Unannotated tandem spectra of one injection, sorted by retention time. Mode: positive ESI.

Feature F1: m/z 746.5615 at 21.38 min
605.522/1.000;184.024/0.392;604.535/0.125;603.578/0.104;185.031/0.064;728.602/0.043

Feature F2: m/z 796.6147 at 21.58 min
184.019/1.000;184.979/0.151;737.490/0.113;527.282/0.079;526.265/0.039;185.988/0.033

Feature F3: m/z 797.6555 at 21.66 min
184.064/1.000;755.541/0.844;780.670/0.168;657.578/0.137;185.062/0.118;675.555/0.101;738.556/0.057;414.275/0.055;756.494/0.040;779.751/0.035;739.612/0.035

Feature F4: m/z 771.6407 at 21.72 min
630.616/1.000;184.078/0.429;629.788/0.101;711.576/0.046;753.675/0.046

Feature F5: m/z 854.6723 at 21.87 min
796.682/1.000;795.704/0.235;818.890/0.078;520.408/0.059;794.631/0.057;772.717/0.046;797.509/0.041;546.514/0.041;769.575/0.040;494.382/0.040;492.450/0.033;838.772/0.032;824.655/0.031;184.130/0.030

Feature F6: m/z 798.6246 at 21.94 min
184.062/1.000;185.035/0.170;186.068/0.037

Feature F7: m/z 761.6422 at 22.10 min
184.044/1.000;185.066/0.320;743.669/0.229;186.072/0.112

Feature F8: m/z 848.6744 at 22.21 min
184.026/1.000;790.622/0.447;789.589/0.216;665.687/0.053;415.294/0.049;788.795/0.042;810.612/0.041;237.008/0.031

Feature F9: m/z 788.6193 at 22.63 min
184.016/1.000;664.576/0.130;184.988/0.123;665.592/0.115;746.511/0.040;745.500/0.037

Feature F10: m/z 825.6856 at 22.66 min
184.034/1.000;766.556/0.263;807.655/0.166;765.562/0.118;184.984/0.048;795.743/0.038;642.554/0.033

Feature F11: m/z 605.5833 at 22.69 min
588.539/1.000;570.586/0.789;299.269/0.714;346.348/0.575;569.655/0.048;300.253/0.045;345.328/0.036

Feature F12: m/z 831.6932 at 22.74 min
184.043/1.000;813.721/0.483;831.688/0.336;446.337/0.085;447.407/0.084;772.585/0.056

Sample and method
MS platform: LTQ Velos ETD
Run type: pooled QC
Method: LC-MS/MS lipidomics positive mode
Project: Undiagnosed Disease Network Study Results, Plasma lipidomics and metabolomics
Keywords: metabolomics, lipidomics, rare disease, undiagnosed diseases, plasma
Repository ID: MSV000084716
